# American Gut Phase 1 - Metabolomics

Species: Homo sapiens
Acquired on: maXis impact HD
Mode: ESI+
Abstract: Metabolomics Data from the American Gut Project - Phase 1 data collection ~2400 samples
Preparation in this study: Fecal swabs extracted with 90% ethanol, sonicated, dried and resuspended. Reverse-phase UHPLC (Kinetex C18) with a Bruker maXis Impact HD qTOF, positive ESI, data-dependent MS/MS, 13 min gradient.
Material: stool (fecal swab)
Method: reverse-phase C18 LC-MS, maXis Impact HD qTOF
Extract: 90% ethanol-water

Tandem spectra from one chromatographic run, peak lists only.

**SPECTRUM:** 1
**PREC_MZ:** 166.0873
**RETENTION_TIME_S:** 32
m/z (Th)	Relative
84.0803	3
110.0343	4
120.0806	100
121.0873	4
129.1014	3
130.0833	3
131.0488	6
147.1088	4
149.0609	5
166.0882	37
//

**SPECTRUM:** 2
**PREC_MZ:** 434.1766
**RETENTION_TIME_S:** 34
m/z (Th)	Relative
159.0565	45
166.0883	65
169.0993	89
170.1001	50
177.0879	38
195.1280	45
201.0708	100
215.1419	44
231.1347	46
257.1990	46
306.1298	47
323.1599	58
392.1763	79
416.1807	39
//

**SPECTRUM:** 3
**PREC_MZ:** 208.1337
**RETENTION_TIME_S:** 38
m/z (Th)	Relative
84.0841	2
86.0942	2
88.0768	3
103.0406	3
121.0645	100
122.0670	5
146.0628	2
159.0889	2
163.0943	6
175.1257	3
186.9588	2
208.1356	74
//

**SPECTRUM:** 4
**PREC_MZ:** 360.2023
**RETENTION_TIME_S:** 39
m/z (Th)	Relative
86.0949	8
89.0600	7
120.0804	89
121.0844	9
130.0509	6
133.0869	11
147.0774	17
149.0580	6
155.1214	5
166.0876	100
167.0882	10
195.1218	97
296.1577	5
343.1901	6
//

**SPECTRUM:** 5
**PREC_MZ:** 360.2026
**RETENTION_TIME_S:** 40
m/z (Th)	Relative
89.0596	7
120.0799	75
121.0840	5
133.0886	10
147.0760	5
148.0724	3
149.0604	6
166.0865	100
167.0898	7
185.1630	5
187.1507	3
195.1231	57
215.1395	5
249.1058	4
//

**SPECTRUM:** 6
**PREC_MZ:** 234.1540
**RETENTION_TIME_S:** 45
m/z (Th)	Relative
86.0959	30
125.0613	5
132.1016	36
132.9527	5
136.0792	6
143.1125	8
169.1352	15
171.1113	9
180.0403	6
187.1449	100
192.9772	5
215.1376	20
224.1185	7
234.1537	18
//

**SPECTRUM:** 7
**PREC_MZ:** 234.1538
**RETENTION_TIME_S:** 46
m/z (Th)	Relative
75.0624	15
86.0948	21
101.0702	9
132.1007	100
133.1117	11
142.1239	12
169.1359	13
175.0370	8
187.1460	83
197.1277	6
215.0863	6
215.1402	42
216.1473	6
231.0784	6
//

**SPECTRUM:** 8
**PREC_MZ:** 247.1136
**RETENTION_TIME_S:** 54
m/z (Th)	Relative
86.0935	15
104.0525	59
116.0709	100
117.0723	29
127.9884	11
132.1014	34
186.1056	10
200.1707	12
201.0236	15
201.1259	13
202.1350	13
212.0925	19
225.1252	15
247.1121	57
//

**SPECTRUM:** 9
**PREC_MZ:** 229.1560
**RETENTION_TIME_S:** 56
m/z (Th)	Relative
121.1031	6
129.1004	7
132.9657	5
152.0754	6
166.0654	6
166.0944	5
175.1035	7
181.0513	6
182.9524	6
186.9559	14
192.0319	10
205.1812	6
223.0122	7
229.1548	100
//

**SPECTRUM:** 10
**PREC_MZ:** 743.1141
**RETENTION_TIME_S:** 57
m/z (Th)	Relative
122.0973	37
231.0313	12
244.9391	10
319.1325	11
325.9693	9
455.9967	10
541.4264	11
558.0114	9
583.0162	11
621.9768	12
622.0338	100
624.0114	10
647.0134	9
715.5982	10
//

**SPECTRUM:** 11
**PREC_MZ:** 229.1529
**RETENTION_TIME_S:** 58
m/z (Th)	Relative
86.0974	45
116.0728	7
120.0644	4
127.0337	6
129.1037	7
150.0500	5
163.9395	6
174.1289	6
186.9560	8
200.1564	9
204.9714	5
205.9983	5
207.9980	5
229.1567	100
//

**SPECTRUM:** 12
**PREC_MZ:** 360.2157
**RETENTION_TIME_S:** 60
m/z (Th)	Relative
86.0950	79
153.0454	11
154.0842	11
185.1355	12
185.1650	62
213.0476	16
213.1588	100
215.0845	12
227.1676	12
247.1308	45
253.9729	11
271.0968	14
342.1663	11
358.1580	16
//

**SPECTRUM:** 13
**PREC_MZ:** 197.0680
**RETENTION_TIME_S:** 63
m/z (Th)	Relative
91.0707	4
93.0721	3
101.0606	4
126.9695	3
135.0652	3
140.0490	18
164.0759	4
171.9595	5
172.9803	3
174.9727	3
178.1088	4
179.1227	4
188.9283	4
197.0667	100
//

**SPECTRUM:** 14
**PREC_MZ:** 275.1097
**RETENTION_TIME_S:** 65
m/z (Th)	Relative
86.0956	8
117.0667	7
122.0210	7
129.0833	8
132.0937	7
133.1031	8
154.0374	7
156.0759	14
189.1243	13
232.1526	7
236.1006	8
257.1096	8
273.1307	8
275.1101	100
//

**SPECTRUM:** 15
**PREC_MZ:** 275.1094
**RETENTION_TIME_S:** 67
m/z (Th)	Relative
86.1007	9
97.0282	8
124.0634	8
127.0476	9
129.1055	13
130.1039	9
142.0518	16
143.1242	9
157.0763	15
160.7974	15
186.1266	10
231.1270	10
264.9064	9
275.1129	100
//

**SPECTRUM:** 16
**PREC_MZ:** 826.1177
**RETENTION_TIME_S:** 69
m/z (Th)	Relative
146.0643	5
188.0697	28
190.0725	6
205.0966	23
347.0438	5
384.1106	5
413.9833	5
464.4822	6
477.9944	5
511.9781	6
540.0131	10
622.0296	100
623.0259	16
664.1357	5
//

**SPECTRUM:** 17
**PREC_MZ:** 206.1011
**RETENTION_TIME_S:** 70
m/z (Th)	Relative
115.0535	3
117.0596	2
118.0647	11
130.0658	3
132.0816	6
142.0659	3
143.0731	3
144.0819	10
146.0600	42
147.0634	3
159.0929	9
170.0607	3
188.0708	100
189.0739	10
//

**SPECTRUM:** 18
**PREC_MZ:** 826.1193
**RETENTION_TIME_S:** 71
m/z (Th)	Relative
146.0582	6
159.0919	5
188.0708	26
189.0767	4
205.0998	28
297.0797	4
309.9470	4
413.9792	4
455.9936	7
540.0051	7
541.0135	6
549.5173	4
622.0270	100
623.0345	13
//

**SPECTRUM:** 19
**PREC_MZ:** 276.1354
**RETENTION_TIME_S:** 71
m/z (Th)	Relative
84.0472	48
100.1126	43
118.0853	95
129.0987	100
132.0578	79
142.1565	53
184.0720	45
212.0930	53
217.1042	43
231.7725	53
243.1156	45
259.1201	43
263.0186	47
266.1603	45
//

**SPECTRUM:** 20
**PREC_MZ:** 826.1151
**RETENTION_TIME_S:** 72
m/z (Th)	Relative
146.0572	4
188.0713	16
189.0739	5
205.0978	32
206.1018	6
245.9324	3
290.9294	4
331.9518	3
334.9416	3
539.9988	7
558.0218	4
622.0292	100
623.0299	11
685.0315	3
//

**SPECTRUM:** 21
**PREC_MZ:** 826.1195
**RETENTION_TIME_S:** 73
m/z (Th)	Relative
146.0650	4
188.0708	36
189.0684	3
205.0976	25
206.1019	5
247.9326	4
311.9469	4
415.9752	5
477.9919	7
540.0065	6
558.0156	4
622.0281	100
623.0288	21
624.0433	3
//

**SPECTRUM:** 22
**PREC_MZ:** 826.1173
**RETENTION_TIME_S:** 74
m/z (Th)	Relative
117.9324	3
146.0570	4
188.0736	18
189.0713	3
205.0984	29
206.1004	4
267.9434	3
290.9250	3
393.9667	3
423.1200	2
540.0063	9
622.0279	100
623.0354	19
624.0217	4
//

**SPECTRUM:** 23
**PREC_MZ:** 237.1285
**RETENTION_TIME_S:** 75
m/z (Th)	Relative
91.0536	5
118.0679	5
119.0744	23
120.0820	31
137.9622	4
149.0596	8
166.0874	22
172.1127	8
190.0907	5
190.1230	100
191.1302	12
192.0662	4
218.1207	14
237.1300	13
//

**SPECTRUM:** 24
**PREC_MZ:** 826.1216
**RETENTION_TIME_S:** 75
m/z (Th)	Relative
146.0637	8
188.0704	18
205.0969	14
206.1014	4
245.9397	3
332.9475	3
475.9938	3
540.0111	5
546.1423	2
621.8879	2
622.0280	100
623.0376	6
624.0209	2
//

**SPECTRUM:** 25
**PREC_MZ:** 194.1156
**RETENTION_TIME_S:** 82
m/z (Th)	Relative
129.1072	19
135.0343	6
144.9684	7
176.1059	14
177.0963	7
194.1183	100
//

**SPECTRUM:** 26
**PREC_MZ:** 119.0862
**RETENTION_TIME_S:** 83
m/z (Th)	Relative
80.9444	2
91.0547	50
105.0454	4
117.0702	4
119.0854	100
//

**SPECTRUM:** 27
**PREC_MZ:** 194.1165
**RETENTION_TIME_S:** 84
m/z (Th)	Relative
84.9628	6
89.0596	6
126.9721	5
131.0735	8
163.0256	6
172.0391	6
176.1043	11
176.9419	4
177.0049	5
177.1047	8
194.1166	100
//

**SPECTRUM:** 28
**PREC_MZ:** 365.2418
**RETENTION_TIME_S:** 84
m/z (Th)	Relative
116.0696	4
150.0949	4
154.1255	4
156.0892	3
172.1354	14
176.1045	3
194.0807	4
194.1167	100
195.1173	14
200.1261	4
230.0844	4
309.1855	11
327.1897	3
363.2064	4
//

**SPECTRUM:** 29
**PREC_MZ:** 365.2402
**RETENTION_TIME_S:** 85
m/z (Th)	Relative
154.1216	5
160.0776	3
172.1346	12
176.1032	3
194.1150	100
195.1179	12
200.1294	3
201.1270	2
223.1091	3
309.1833	6
327.1870	3
//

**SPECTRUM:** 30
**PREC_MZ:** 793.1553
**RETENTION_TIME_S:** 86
m/z (Th)	Relative
137.0958	9
154.1236	19
172.1336	100
173.1364	13
//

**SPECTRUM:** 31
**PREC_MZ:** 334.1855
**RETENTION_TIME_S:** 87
m/z (Th)	Relative
136.0735	10
154.1275	11
166.1237	35
196.1315	13
208.9873	7
213.1587	10
232.1361	8
234.1507	13
262.1455	36
298.1648	16
316.1771	99
317.1804	24
332.1892	10
334.1860	100
//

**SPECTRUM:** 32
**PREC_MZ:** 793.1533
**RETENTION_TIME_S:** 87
m/z (Th)	Relative
119.0860	3
137.0979	3
154.1235	18
155.1247	3
172.1337	100
173.1360	11
622.0263	3
//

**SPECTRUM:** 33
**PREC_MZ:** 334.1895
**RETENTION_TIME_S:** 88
m/z (Th)	Relative
138.1289	11
154.1222	8
159.0908	6
166.1242	45
172.1364	8
196.1330	10
201.0827	16
203.1033	6
250.1350	8
262.1434	8
298.1683	9
316.1764	86
317.1779	9
334.1862	100
//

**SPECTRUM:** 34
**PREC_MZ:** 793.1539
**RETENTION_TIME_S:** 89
m/z (Th)	Relative
137.0973	8
154.1219	21
172.1335	100
173.1392	14
//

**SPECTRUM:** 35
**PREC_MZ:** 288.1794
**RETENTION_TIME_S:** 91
m/z (Th)	Relative
99.0464	8
118.0891	26
142.1315	8
151.0868	7
154.1221	18
180.1372	7
201.0965	7
208.1352	40
227.2025	10
244.1637	10
268.8118	8
270.1749	57
271.1736	29
288.1803	100
//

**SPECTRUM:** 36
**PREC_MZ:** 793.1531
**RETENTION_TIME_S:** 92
m/z (Th)	Relative
137.0964	4
154.1237	17
172.1338	100
173.1363	10
//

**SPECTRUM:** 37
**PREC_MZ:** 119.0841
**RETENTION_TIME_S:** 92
m/z (Th)	Relative
91.0542	41
119.0854	100
//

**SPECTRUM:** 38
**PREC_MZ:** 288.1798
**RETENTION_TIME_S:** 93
m/z (Th)	Relative
99.0447	17
100.0750	7
101.0484	10
118.0838	17
154.1184	13
172.1388	8
175.1178	7
178.1249	8
208.1358	24
226.1456	16
244.1487	15
264.0625	7
270.1675	100
288.1808	90
//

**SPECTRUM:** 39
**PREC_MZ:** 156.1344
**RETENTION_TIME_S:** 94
m/z (Th)	Relative
92.0589	9
93.0699	10
94.0738	18
95.0338	9
95.0841	65
96.0868	11
98.0885	10
109.1043	19
119.0363	12
119.0866	13
120.0882	12
137.0958	78
138.1010	100
154.1246	38
//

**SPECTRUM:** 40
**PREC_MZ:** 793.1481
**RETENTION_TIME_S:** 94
m/z (Th)	Relative
137.0964	5
154.1237	13
172.1337	100
173.1354	11
//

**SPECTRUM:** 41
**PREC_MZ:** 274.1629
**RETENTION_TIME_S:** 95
m/z (Th)	Relative
84.0812	78
109.1001	81
127.0460	83
138.1295	69
147.1160	92
154.1202	78
158.9252	78
166.1216	64
169.0186	100
195.1160	78
227.1464	67
246.1085	67
264.1008	78
265.0954	81
//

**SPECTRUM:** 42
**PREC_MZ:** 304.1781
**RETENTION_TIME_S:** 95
m/z (Th)	Relative
137.0949	16
138.1288	17
144.0682	12
146.0591	9
146.0830	10
166.1198	23
173.0938	12
184.1340	20
220.1339	36
250.1513	22
268.1609	14
268.9483	10
286.1730	35
304.1763	100
//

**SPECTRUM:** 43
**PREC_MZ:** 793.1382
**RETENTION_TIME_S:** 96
m/z (Th)	Relative
137.0974	2
154.1238	14
172.1338	100
173.1366	13
//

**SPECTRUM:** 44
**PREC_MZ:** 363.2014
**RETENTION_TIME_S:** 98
m/z (Th)	Relative
150.0584	4
155.0698	4
172.0965	6
173.1130	4
186.1097	10
194.1167	100
195.1218	9
218.1394	9
263.1444	4
309.1783	17
310.1867	8
327.1987	11
345.2086	6
361.2007	8
//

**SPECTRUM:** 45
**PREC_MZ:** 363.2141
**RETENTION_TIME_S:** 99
m/z (Th)	Relative
150.0952	12
154.1202	14
172.1344	17
186.1147	15
194.1157	100
200.1296	46
273.1213	10
281.2132	9
309.1879	12
310.1880	9
327.1960	27
345.2005	19
346.1635	11
363.2117	20
//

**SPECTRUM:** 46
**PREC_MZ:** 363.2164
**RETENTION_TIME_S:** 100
m/z (Th)	Relative
172.1300	17
176.1049	13
182.1188	8
186.1125	27
194.1148	100
200.1350	13
212.1948	9
231.1142	13
309.1807	54
310.1918	23
327.1973	11
328.1961	8
343.2073	11
361.1983	13
//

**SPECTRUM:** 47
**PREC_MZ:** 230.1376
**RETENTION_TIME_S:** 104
m/z (Th)	Relative
86.0980	28
95.0839	7
97.0632	7
115.9666	7
116.0709	100
117.0719	6
132.1003	15
136.9877	6
138.1268	5
143.9656	7
157.1741	6
166.1237	17
196.0613	6
230.1378	26
//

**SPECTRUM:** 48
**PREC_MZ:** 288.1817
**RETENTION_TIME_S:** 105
m/z (Th)	Relative
154.1237	12
155.1236	4
166.1282	3
171.1185	2
172.1329	6
197.1337	3
208.1347	14
209.1389	4
226.1454	3
244.1541	19
252.1616	3
270.1688	29
271.1723	8
288.1808	100
//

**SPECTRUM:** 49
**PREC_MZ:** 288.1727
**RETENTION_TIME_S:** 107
m/z (Th)	Relative
119.0872	6
154.1239	30
166.1272	6
172.1358	10
173.0913	5
180.1419	10
189.1227	5
208.1335	25
226.1443	10
244.1543	33
270.1696	100
271.1740	16
272.1827	5
286.1669	8
//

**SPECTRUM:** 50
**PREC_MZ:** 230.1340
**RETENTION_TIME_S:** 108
m/z (Th)	Relative
86.0940	19
95.0864	8
116.0699	20
117.0670	9
137.0969	9
154.9440	8
155.1083	8
166.1237	100
167.0454	12
167.1284	8
172.0789	10
212.1295	33
213.1037	13
216.0720	8
//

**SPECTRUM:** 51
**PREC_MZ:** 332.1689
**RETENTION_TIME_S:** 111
m/z (Th)	Relative
154.1246	19
166.1242	38
180.1407	7
196.1332	14
232.1339	8
248.1246	7
250.1437	9
260.1311	5
262.1423	15
280.1528	12
298.1660	14
314.1592	10
316.1745	100
332.1717	32
//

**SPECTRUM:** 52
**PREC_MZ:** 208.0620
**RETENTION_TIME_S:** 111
m/z (Th)	Relative
84.0434	3
130.1065	3
144.0452	4
162.0559	100
163.0620	2
165.0993	3
173.0635	4
177.0580	2
179.0789	2
185.1638	3
189.0832	4
190.0503	24
190.0816	7
208.0614	10
//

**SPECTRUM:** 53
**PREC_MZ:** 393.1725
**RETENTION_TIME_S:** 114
m/z (Th)	Relative
152.0393	10
157.1002	9
219.1470	13
224.0720	10
227.0956	12
230.1357	24
245.1338	12
248.1532	10
303.0782	11
315.1290	9
349.3183	10
357.2169	14
391.1714	11
393.1754	100
//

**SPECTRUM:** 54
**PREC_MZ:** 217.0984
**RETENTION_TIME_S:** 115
m/z (Th)	Relative
125.0618	10
143.0757	14
144.0818	100
145.0849	17
147.1115	8
153.0994	9
156.0892	9
158.0439	10
165.0434	8
175.1128	9
186.9263	9
195.0720	10
201.0760	10
217.0997	67
//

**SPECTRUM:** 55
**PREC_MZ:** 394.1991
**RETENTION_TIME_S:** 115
m/z (Th)	Relative
86.0993	60
136.0761	100
137.0800	46
152.1136	44
154.1216	58
168.0524	49
219.1534	73
245.1282	51
247.1407	88
249.1597	58
261.1348	47
334.7644	43
339.1945	48
392.2484	42
//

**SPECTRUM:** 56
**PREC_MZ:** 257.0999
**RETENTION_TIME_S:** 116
m/z (Th)	Relative
84.8744	4
121.0626	4
128.0761	5
137.0577	4
156.0742	4
170.1420	4
213.1240	4
218.0458	5
222.0086	4
222.1441	6
234.1166	5
239.0705	5
240.1596	7
257.0986	100
//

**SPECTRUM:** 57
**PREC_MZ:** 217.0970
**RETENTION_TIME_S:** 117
m/z (Th)	Relative
84.0791	11
84.9614	11
118.0685	9
126.0634	10
143.9967	8
144.0821	100
145.0818	10
150.0480	9
152.0262	9
163.1112	8
164.0294	8
170.0592	8
188.0716	9
217.0995	89
//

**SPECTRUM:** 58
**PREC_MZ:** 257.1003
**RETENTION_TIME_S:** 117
m/z (Th)	Relative
75.0558	7
84.0807	7
86.0962	7
122.0610	6
129.1065	10
140.0813	7
143.1003	9
181.1558	6
196.9243	7
228.0539	6
228.1871	7
235.0479	10
238.0975	8
257.0985	100
//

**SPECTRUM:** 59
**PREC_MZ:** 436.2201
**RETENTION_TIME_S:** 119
m/z (Th)	Relative
109.0077	16
166.1211	15
244.9930	10
250.1403	11
268.1536	20
286.1043	13
286.1672	16
304.1735	25
305.0610	11
305.1799	16
338.0818	11
381.2334	13
418.2057	37
436.2174	100
//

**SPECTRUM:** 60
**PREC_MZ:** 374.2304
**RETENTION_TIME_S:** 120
m/z (Th)	Relative
86.0940	45
129.1004	13
148.0603	13
178.0859	11
199.1836	62
201.1195	11
227.1745	100
228.1754	16
242.1179	11
261.1430	61
338.1185	10
356.1185	11
372.1969	24
374.2254	51
//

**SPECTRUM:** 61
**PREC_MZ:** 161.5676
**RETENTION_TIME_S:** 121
m/z (Th)	Relative
100.0279	20
117.0427	18
122.0420	14
126.0444	87
133.0168	9
134.9883	9
135.0511	39
139.0531	100
141.0469	15
148.0571	48
150.0589	16
150.9821	12
160.0673	12
//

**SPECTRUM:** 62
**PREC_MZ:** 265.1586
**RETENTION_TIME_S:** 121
m/z (Th)	Relative
87.0790	29
91.0525	6
120.0808	100
121.0839	24
161.0149	6
172.0082	6
203.0839	10
204.0833	6
220.0545	7
220.1031	8
234.1386	7
246.0968	9
254.0709	6
265.1552	29
//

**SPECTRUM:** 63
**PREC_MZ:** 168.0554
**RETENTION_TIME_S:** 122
m/z (Th)	Relative
125.9860	7
126.0437	16
127.0498	10
132.9768	9
138.9905	6
143.9988	6
146.0512	17
147.0413	13
147.1124	6
148.0571	15
151.0997	6
155.0474	7
163.0237	6
168.0544	100
//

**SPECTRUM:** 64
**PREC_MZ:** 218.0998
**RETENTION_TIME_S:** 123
m/z (Th)	Relative
104.0308	14
113.0377	36
122.0408	42
128.9864	8
143.0012	8
152.0602	8
161.0655	48
162.0707	7
170.0712	100
171.0342	22
179.0589	13
189.0458	24
207.0496	16
208.0477	9
//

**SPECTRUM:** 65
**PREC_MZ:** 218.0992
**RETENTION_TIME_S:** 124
m/z (Th)	Relative
84.9609	22
113.0353	41
115.0743	16
136.0768	20
139.0566	14
143.0026	13
146.9956	39
157.1044	11
161.0655	100
170.0423	11
170.0658	53
172.0385	12
189.0452	30
207.0586	42
//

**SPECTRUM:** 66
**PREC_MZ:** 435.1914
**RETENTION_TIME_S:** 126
m/z (Th)	Relative
143.0374	23
161.0483	35
207.0556	31
241.0844	23
250.1478	30
255.0823	25
275.1157	30
293.1258	71
321.1217	59
335.0870	24
339.1349	100
371.1182	22
417.1183	22
433.2158	21
//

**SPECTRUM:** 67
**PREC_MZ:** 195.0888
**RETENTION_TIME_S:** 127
m/z (Th)	Relative
109.9634	9
135.0422	15
135.0795	6
138.0656	21
138.1249	5
166.0408	6
171.0420	9
172.9511	5
183.0809	14
195.0883	100
//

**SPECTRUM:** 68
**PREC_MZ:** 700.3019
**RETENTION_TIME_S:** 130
m/z (Th)	Relative
181.0500	9
214.1349	9
233.1402	12
250.1453	40
286.1681	56
304.1770	23
309.1765	12
418.2046	34
419.2036	9
436.2128	13
530.1947	12
682.2881	33
683.3152	20
700.3064	100
//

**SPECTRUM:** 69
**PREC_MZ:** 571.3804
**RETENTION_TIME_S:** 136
m/z (Th)	Relative
86.0967	19
132.1031	3
133.0844	4
177.1109	2
199.1812	6
224.1646	8
242.1747	25
243.1788	5
245.1863	100
246.1893	14
247.1928	3
327.2032	24
328.2041	4
571.3808	8
//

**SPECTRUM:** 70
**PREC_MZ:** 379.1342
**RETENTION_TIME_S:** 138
m/z (Th)	Relative
96.0444	8
154.1259	7
166.1203	8
200.1257	6
215.1488	5
277.0976	9
319.1368	22
323.1911	12
341.2074	7
359.2153	7
377.0780	6
377.1422	100
377.2269	11
379.1323	61
//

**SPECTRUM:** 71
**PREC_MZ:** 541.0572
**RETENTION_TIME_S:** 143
m/z (Th)	Relative
156.0119	47
213.1219	4
215.1426	3
271.0320	100
271.1580	3
272.0350	18
273.0275	7
313.1825	4
377.1453	5
378.1537	5
523.2655	3
524.1655	3
538.2418	3
539.1714	14
//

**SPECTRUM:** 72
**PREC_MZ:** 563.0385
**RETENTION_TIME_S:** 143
m/z (Th)	Relative
103.0688	9
219.1240	13
263.1384	10
292.1397	8
293.0143	100
294.0110	14
295.0082	17
296.1381	8
316.1889	10
417.2073	9
560.2211	11
561.1797	10
561.2313	16
561.2863	12
//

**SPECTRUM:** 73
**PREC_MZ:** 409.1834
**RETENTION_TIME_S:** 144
m/z (Th)	Relative
231.0814	2
275.1120	2
305.1602	2
319.1382	2
407.1888	69
409.1839	100
//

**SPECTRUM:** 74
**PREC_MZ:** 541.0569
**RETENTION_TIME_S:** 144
m/z (Th)	Relative
92.0494	3
133.0874	4
156.0117	46
156.8749	3
157.0124	4
158.0112	4
172.1337	13
215.1002	4
271.0327	100
272.0341	13
273.0299	9
409.1651	3
474.2754	3
538.2032	3
//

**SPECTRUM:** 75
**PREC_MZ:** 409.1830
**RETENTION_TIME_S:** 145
m/z (Th)	Relative
349.1833	8
350.1871	2
407.1880	96
409.1843	100
//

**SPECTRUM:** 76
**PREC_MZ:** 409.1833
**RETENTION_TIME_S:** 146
m/z (Th)	Relative
349.1842	13
407.1891	100
409.1862	28
//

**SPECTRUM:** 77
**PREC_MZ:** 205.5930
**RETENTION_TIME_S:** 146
m/z (Th)	Relative
124.9913	6
134.0519	7
135.0467	9
139.0520	11
145.0167	32
148.0582	13
152.0595	7
161.0652	57
163.0282	22
181.0365	8
183.0495	5
183.0786	100
184.0745	6
189.0432	11
//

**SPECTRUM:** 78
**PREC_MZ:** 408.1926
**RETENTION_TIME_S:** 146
m/z (Th)	Relative
349.1835	53
350.1883	8
408.1929	100
//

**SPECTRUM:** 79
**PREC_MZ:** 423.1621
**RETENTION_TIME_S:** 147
m/z (Th)	Relative
84.0785	2
202.0860	3
207.0524	4
244.1127	3
251.0823	3
263.1420	4
264.1265	3
271.1109	2
363.1678	13
378.1615	3
409.9919	3
421.1667	100
421.2232	3
423.1604	70
//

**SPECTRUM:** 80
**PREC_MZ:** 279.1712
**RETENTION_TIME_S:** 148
m/z (Th)	Relative
88.1160	4
118.0740	7
120.0460	4
120.0804	100
121.0873	7
129.1025	6
132.1001	7
141.0114	6
201.0388	5
201.1277	5
210.0485	5
234.0693	5
272.8025	5
279.1688	53
//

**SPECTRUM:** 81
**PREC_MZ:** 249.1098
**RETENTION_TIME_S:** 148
m/z (Th)	Relative
86.0961	19
129.0698	10
129.1028	10
135.1165	10
136.0801	18
148.0481	8
160.0874	10
161.0587	10
164.0709	8
185.1394	8
185.9237	10
228.0509	8
233.0288	9
249.1109	100
//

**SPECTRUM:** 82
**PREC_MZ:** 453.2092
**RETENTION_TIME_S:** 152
m/z (Th)	Relative
86.0942	1
116.0729	1
133.0853	1
193.0670	1
224.1715	1
227.1044	2
246.1679	1
261.1335	1
275.1063	1
363.1648	1
409.1921	1
415.2498	2
451.2147	44
453.2097	100
//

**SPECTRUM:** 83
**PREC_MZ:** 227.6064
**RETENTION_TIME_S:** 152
m/z (Th)	Relative
89.0585	5
126.0455	6
139.0520	17
145.0150	10
148.0571	7
161.0659	70
163.0279	27
174.0718	9
181.0383	14
183.0786	59
189.0455	17
205.0927	100
207.0548	57
225.0579	10
//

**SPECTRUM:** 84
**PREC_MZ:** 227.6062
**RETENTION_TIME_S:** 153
m/z (Th)	Relative
126.0429	12
139.0527	32
145.0168	19
148.0577	16
152.0600	11
161.0655	56
163.0261	23
174.0736	13
181.0393	25
183.0777	50
189.0440	24
205.0916	100
207.0534	89
225.0648	14
//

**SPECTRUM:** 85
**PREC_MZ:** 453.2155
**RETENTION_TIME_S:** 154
m/z (Th)	Relative
393.2103	14
394.2130	3
451.2155	100
453.2147	8
//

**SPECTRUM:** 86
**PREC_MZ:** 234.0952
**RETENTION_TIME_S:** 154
m/z (Th)	Relative
117.0411	5
137.1363	6
139.0533	29
147.0360	5
160.0459	6
161.0671	8
162.0711	6
177.0629	6
183.0805	16
205.0135	7
205.0902	23
206.1023	5
207.0581	7
234.0937	100
//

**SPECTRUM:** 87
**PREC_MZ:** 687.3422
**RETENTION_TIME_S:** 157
m/z (Th)	Relative
120.0825	4
160.0957	3
195.0568	4
198.0621	3
201.1215	3
213.0542	3
274.1022	3
286.1464	4
525.2854	21
526.2897	11
684.3381	14
685.2794	12
685.3458	12
687.3425	100
//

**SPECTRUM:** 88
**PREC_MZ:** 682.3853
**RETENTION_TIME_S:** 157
m/z (Th)	Relative
89.0568	18
133.0861	40
159.0909	13
290.0196	14
474.1973	16
485.1930	14
503.3106	100
525.2962	27
569.3152	63
571.3238	17
663.2936	35
679.2607	20
680.2758	14
682.3828	61
//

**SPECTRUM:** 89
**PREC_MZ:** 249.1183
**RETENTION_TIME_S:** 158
m/z (Th)	Relative
139.0521	3
161.0663	9
163.0309	4
181.0377	4
183.0804	6
189.0464	3
196.0848	2
205.0933	9
207.0541	10
225.0682	3
227.1042	17
228.1071	2
233.0692	4
249.1177	100
//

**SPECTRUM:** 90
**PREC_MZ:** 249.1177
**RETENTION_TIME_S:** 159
m/z (Th)	Relative
139.0541	2
145.0172	3
161.0667	6
163.0284	4
174.0725	2
181.0385	2
183.0800	5
189.0441	3
196.0861	2
205.0913	6
207.0545	9
227.1051	18
233.0703	4
249.1173	100
//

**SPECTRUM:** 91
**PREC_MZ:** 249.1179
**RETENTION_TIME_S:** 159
m/z (Th)	Relative
119.0486	1
145.0181	2
161.0656	8
163.0279	4
181.0385	3
183.0801	4
189.0433	3
205.0912	9
207.0564	7
225.0678	1
225.0940	2
227.1046	14
233.0695	3
249.1176	100
//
